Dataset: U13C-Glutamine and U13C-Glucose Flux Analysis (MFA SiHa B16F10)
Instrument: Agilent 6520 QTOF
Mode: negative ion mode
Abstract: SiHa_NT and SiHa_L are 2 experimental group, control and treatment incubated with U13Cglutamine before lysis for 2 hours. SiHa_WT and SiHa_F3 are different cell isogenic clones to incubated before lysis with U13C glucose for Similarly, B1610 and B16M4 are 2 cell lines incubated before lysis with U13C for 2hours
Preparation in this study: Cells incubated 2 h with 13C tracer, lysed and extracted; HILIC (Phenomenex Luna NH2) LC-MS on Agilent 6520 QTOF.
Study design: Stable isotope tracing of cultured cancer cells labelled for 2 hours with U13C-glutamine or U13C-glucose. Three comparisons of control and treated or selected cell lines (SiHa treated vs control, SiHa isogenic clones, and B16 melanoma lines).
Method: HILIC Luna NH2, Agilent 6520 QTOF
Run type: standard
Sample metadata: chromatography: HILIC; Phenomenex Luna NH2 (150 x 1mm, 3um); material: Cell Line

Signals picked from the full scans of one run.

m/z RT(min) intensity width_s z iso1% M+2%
447.272 3.11 1.4e3 19 - - -
297.245 3.11 1.2e3 26 - - -
487.287 3.13 2.4e3 88 - - -
493.318 3.13 2.4e3 32 - - -
482.308 3.13 1.7e3 13 - - -
463.293 3.13 1.4e3 13 - - -
353.219 3.13 1.3e3 9 - - -
489.282 3.13 1.3e3 17 - - -
519.329 3.13 1.2e3 6 - - -
269.249 3.14 2.6e3 17 - - -
514.331 3.14 2.5e3 35 - - -
499.303 3.14 2.0e3 57 1 39 -
400.169 3.14 1.5e3 11 - - -
335.064 3.14 1.3e3 16 - - -
583.347 3.14 1.2e3 4 - - -
585.343 3.16 2.3e3 15 1 44 -
435.280 3.16 1.7e3 30 - - -
524.316 3.16 1.4e3 35 - - -
527.309 3.16 1.2e3 27 - - -
461.274 3.18 1.8e3 43 - - -
413.223 3.18 1.7e3 21 - - -
573.330 3.19 1.7e3 20 - - -
199.171 3.21 1.6e3 14 - - -
365.230 3.21 1.5e3 23 - - -
423.272 3.21 1.3e3 31 - - -
485.264 3.23 1.6e3 26 - - -
295.161 3.23 1.6e3 60 - - -
451.168 3.23 1.3e3 23 - - -
428.201 3.24 2.9e3 4 - - -
524.226 3.24 2.4e3 53 - - -
709.568 3.24 2.0e3 19 1 45 -
541.342 3.26 1.6e3 6 - - -
537.368 3.26 1.6e3 4 - - -
478.185 3.26 1.2e3 16 - - -
735.580 3.29 2.2e3 18 - - -
517.205 3.29 1.4e3 8 1 48 -
428.211 3.31 2.8e3 6 - - -
515.318 3.33 1.3e3 19 - - -
101.952 3.34 1.8e3 59 - - -
313.084 3.34 1.5e3 8 - - -
